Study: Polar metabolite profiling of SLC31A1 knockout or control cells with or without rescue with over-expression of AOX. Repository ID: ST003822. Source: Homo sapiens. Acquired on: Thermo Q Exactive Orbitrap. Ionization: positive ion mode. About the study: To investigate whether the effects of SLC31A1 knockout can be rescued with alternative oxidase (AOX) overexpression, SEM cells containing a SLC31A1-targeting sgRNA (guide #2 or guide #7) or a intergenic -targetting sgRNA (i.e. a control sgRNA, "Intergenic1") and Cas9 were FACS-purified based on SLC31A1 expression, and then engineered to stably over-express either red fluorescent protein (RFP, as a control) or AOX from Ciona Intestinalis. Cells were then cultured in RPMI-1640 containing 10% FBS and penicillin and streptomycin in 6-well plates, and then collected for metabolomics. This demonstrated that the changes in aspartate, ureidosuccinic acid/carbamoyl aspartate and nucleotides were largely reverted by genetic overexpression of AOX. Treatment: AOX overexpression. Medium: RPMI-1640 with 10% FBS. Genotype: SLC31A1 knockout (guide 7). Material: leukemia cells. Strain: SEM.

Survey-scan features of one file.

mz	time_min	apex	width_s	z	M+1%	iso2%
203.066	10.28	9.7e4	9	-	-	-
141.066	10.28	9.5e4	100	-	-	-
368.081	10.28	9.4e4	51	-	-	-
279.090	10.28	8.8e4	51	-	-	-
422.140	10.28	8.2e4	62	-	-	-
252.993	10.28	7.7e4	17	-	-	-
418.097	10.28	7.6e4	85	-	-	-
318.081	10.28	7.0e4	71	-	-	-
377.118	10.28	6.5e4	56	-	-	-
202.180	10.28	6.0e4	26	-	-	-
202.119	10.28	5.9e4	20	-	-	-
284.098	10.28	5.7e4	62	-	-	-
234.097	10.28	5.6e4	18	-	-	-
181.097	10.28	5.5e4	41	-	-	-
316.064	10.28	4.9e4	12	-	-	-
201.051	10.28	4.7e4	8	-	-	-
268.129	10.28	4.7e4	18	-	-	-
176.092	10.28	4.4e4	14	-	-	-
158.045	10.28	3.8e4	11	-	-	-
391.086	10.30	3.5e5	38	1	17	-
172.024	10.30	1.8e5	24	-	-	-
390.102	10.30	1.1e5	55	-	-	-
332.060	10.30	8.7e4	53	-	-	-
416.139	10.30	4.0e4	21	-	-	-
335.096	10.33	8.3e4	50	-	-	-
333.086	10.36	5.6e4	12	-	-	-
300.038	10.36	4.2e4	18	-	-	-
324.058	10.38	3.5e5	12	1	14	-
314.074	10.38	1.7e5	17	-	-	-
409.111	10.38	1.3e5	23	-	-	-
248.087	10.38	7.6e4	20	-	-	-
482.113	10.38	7.6e4	29	-	-	-
357.055	10.38	7.0e4	14	-	-	-
360.054	10.38	6.1e4	29	-	-	-
183.040	10.38	5.6e4	9	-	-	-
112.050	10.38	4.7e4	8	-	-	-
243.026	10.41	8.2e4	12	-	-	-
190.082	10.41	5.1e4	15	-	-	-
330.064	10.41	4.3e4	14	-	-	-
340.122	10.41	4.0e4	14	-	-	-
348.072	10.43	1.8e5	23	-	-	-
442.118	10.43	1.6e5	54	-	-	-
304.102	10.43	5.1e4	12	-	-	-
385.027	10.43	4.8e4	8	-	-	-
175.090	10.43	3.4e4	9	-	-	-
369.052	10.46	3.4e5	15	1	15	-
285.071	10.46	1.4e5	26	-	-	-
430.107	10.46	1.2e5	18	-	-	-
489.084	10.46	1.2e5	15	-	-	-
474.098	10.46	7.8e4	17	-	-	-
440.103	10.46	7.3e4	39	-	-	-
385.086	10.46	6.3e4	15	-	-	-
540.156	10.46	5.9e4	12	-	-	-
331.065	10.46	5.4e4	36	-	-	-
285.093	10.46	4.6e4	8	-	-	-
453.086	10.46	4.4e4	15	-	-	-
266.087	10.48	3.8e5	78	-	-	-
223.075	10.48	2.4e5	14	-	-	-
408.112	10.48	1.7e5	56	-	-	-
345.042	10.48	1.7e5	15	-	-	-
386.094	10.48	1.6e5	21	-	-	-
273.072	10.48	1.6e5	18	-	-	-
431.078	10.48	1.4e5	38	-	-	-
484.129	10.48	1.2e5	20	-	-	-
387.102	10.48	6.9e4	45	-	-	-
476.114	10.48	6.6e4	21	-	-	-
478.061	10.48	5.7e4	8	-	-	-
368.099	10.48	5.0e4	20	-	-	-
357.139	10.48	5.0e4	17	-	-	-
132.102	10.48	3.9e4	9	-	-	-
347.058	10.51	4.0e5	17	-	-	-
184.049	10.51	1.5e5	14	-	-	-
389.129	10.51	1.0e5	11	-	-	-
362.107	10.51	5.5e4	62	-	-	-
245.027	10.51	4.2e4	6	-	-	-
227.055	10.53	2.3e5	14	-	-	-
370.133	10.53	2.0e5	14	-	-	-
417.113	10.53	1.2e5	14	-	-	-
414.123	10.53	1.0e5	107	-	-	-
362.069	10.53	6.5e4	12	-	-	-
447.135	10.53	5.5e4	29	-	-	-
290.087	10.53	5.1e4	29	-	-	-
403.097	10.53	4.5e4	12	-	-	-
429.123	10.53	4.2e4	39	-	-	-
318.092	10.56	4.2e5	14	1	15	13
348.055	10.56	2.0e5	18	-	-	-
274.056	10.56	1.8e5	24	-	-	-
424.108	10.56	1.4e5	67	-	-	-
312.092	10.56	1.4e5	35	-	-	-
415.084	10.56	1.1e5	18	-	-	-
412.096	10.56	7.9e4	24	-	-	-
366.101	10.56	7.6e4	68	-	-	-
421.108	10.56	7.0e4	59	-	-	-
421.095	10.56	4.5e4	56	-	-	-
128.071	10.56	4.3e4	15	-	-	-
384.112	10.56	3.9e4	17	-	-	-
339.102	10.58	4.0e5	38	-	-	-
322.076	10.58	3.9e5	21	-	-	-
304.066	10.58	3.5e5	23	1	16	-
448.119	10.58	2.1e5	50	1	19	-
261.061	10.58	2.0e5	26	-	-	-
264.071	10.58	2.0e5	44	-	-	-
259.045	10.58	1.6e5	24	-	-	-
174.040	10.58	1.5e5	86	-	-	-
167.034	10.58	1.5e5	23	-	-	-
171.005	10.58	1.5e5	12	-	-	-
282.082	10.58	1.2e5	18	-	-	-
271.044	10.58	1.1e5	32	-	-	-
200.056	10.58	9.8e4	18	-	-	-
383.117	10.58	8.8e4	38	-	-	-
209.077	10.58	8.7e4	29	-	-	-
225.039	10.58	7.6e4	23	-	-	-
361.075	10.58	7.5e4	35	-	-	-
183.029	10.58	6.6e4	29	-	-	-
363.032	10.58	6.4e4	17	-	-	-
322.095	10.58	5.5e4	24	-	-	-
211.024	10.58	5.1e4	15	-	-	-
388.029	10.58	4.9e4	6	-	-	-
466.130	10.58	4.8e4	58	-	-	-
183.077	10.58	4.8e4	12	-	-	-
360.092	10.58	4.7e4	39	-	-	-
243.061	10.58	4.6e4	9	-	-	-
190.071	10.58	4.5e4	9	-	-	-
234.061	10.58	4.4e4	39	-	-	-
276.071	10.61	3.3e5	39	-	-	-
367.097	10.61	3.3e5	59	-	-	-
411.112	10.61	2.8e5	33	-	-	-
426.123	10.61	2.4e5	71	-	-	-
261.072	10.61	2.3e5	15	-	-	-
319.063	10.61	2.1e5	52	-	-	-
334.076	10.61	2.0e5	15	-	-	-
305.049	10.61	1.9e5	23	-	-	-
289.054	10.61	1.8e5	38	-	-	-
279.071	10.61	1.5e5	39	-	-	-
265.055	10.61	1.5e5	11	-	-	-
301.053	10.61	1.3e5	15	-	-	-
373.075	10.61	1.1e5	53	-	-	-
307.076	10.61	9.7e4	21	-	-	-
245.066	10.61	9.1e4	39	-	-	-
228.050	10.61	8.7e4	20	-	-	-
378.102	10.61	8.0e4	77	-	-	-
465.145	10.61	7.9e4	38	-	-	-
286.055	10.61	7.4e4	24	-	-	-
345.081	10.61	6.7e4	88	-	-	-
328.076	10.61	6.6e4	21	-	-	-
287.039	10.61	6.2e4	27	-	-	-
139.050	10.61	6.1e4	108	-	-	-
433.108	10.61	4.3e4	26	-	-	-
219.050	10.63	2.3e5	14	-	-	-
213.040	10.63	1.1e5	20	-	-	-
306.081	10.63	9.8e4	71	-	-	-
246.985	10.63	8.9e4	18	-	-	-
205.082	10.63	7.9e4	14	-	-	-
458.022	10.63	7.3e4	9	-	-	-
185.045	10.63	6.9e4	27	-	-	-
168.011	10.63	6.3e4	30	-	-	-
303.070	10.63	5.2e4	75	-	-	-
390.063	10.63	5.2e4	35	-	-	-
486.125	10.63	4.3e4	15	-	-	-
496.110	10.63	3.8e4	11	-	-	-
275.040	10.66	3.0e5	15	-	-	-
338.071	10.66	2.1e5	24	-	-	-
350.071	10.66	2.1e5	61	-	-	-
447.018	10.66	1.5e5	14	-	-	-
277.055	10.66	1.4e5	26	-	-	-
201.040	10.66	1.2e5	17	-	-	-
441.065	10.66	1.1e5	15	-	-	-
428.073	10.66	7.3e4	11	-	-	-
388.086	10.66	7.1e4	73	-	-	-
402.112	10.66	6.5e4	23	-	-	-
300.092	10.66	6.4e4	27	-	-	-
241.067	10.66	5.7e4	18	-	-	-
173.044	10.66	5.6e4	14	-	-	-
340.113	10.66	5.0e4	36	-	-	-
327.070	10.66	4.9e4	33	-	-	-
316.066	10.66	4.8e4	93	-	-	-
452.321	10.66	4.2e4	18	-	-	-
273.037	10.68	3.3e5	14	-	-	-
331.076	10.68	1.9e5	26	-	-	-
349.087	10.68	1.8e5	26	-	-	-
313.066	10.68	1.8e5	21	-	-	-
258.061	10.68	1.6e5	32	-	-	-
346.123	10.68	1.4e5	15	-	-	-
438.135	10.68	1.2e5	17	-	-	-
389.081	10.68	1.0e5	17	-	-	-
224.077	10.68	9.9e4	75	-	-	-
381.103	10.68	9.5e4	64	-	-	-
313.029	10.68	7.3e4	9	-	-	-
348.091	10.68	6.9e4	44	-	-	-
476.033	10.68	6.8e4	14	-	-	-
175.071	10.68	6.3e4	14	-	-	-
139.039	10.68	6.2e4	33	-	-	-
259.056	10.68	5.9e4	21	-	-	-
444.100	10.68	5.5e4	9	-	-	-
405.099	10.68	5.5e4	55	-	-	-
351.031	10.68	5.2e4	11	-	-	-
170.045	10.68	4.9e4	12	-	-	-
137.023	10.68	4.8e4	12	-	-	-
343.065	10.68	4.8e4	24	-	-	-
171.029	10.68	4.8e4	14	-	-	-
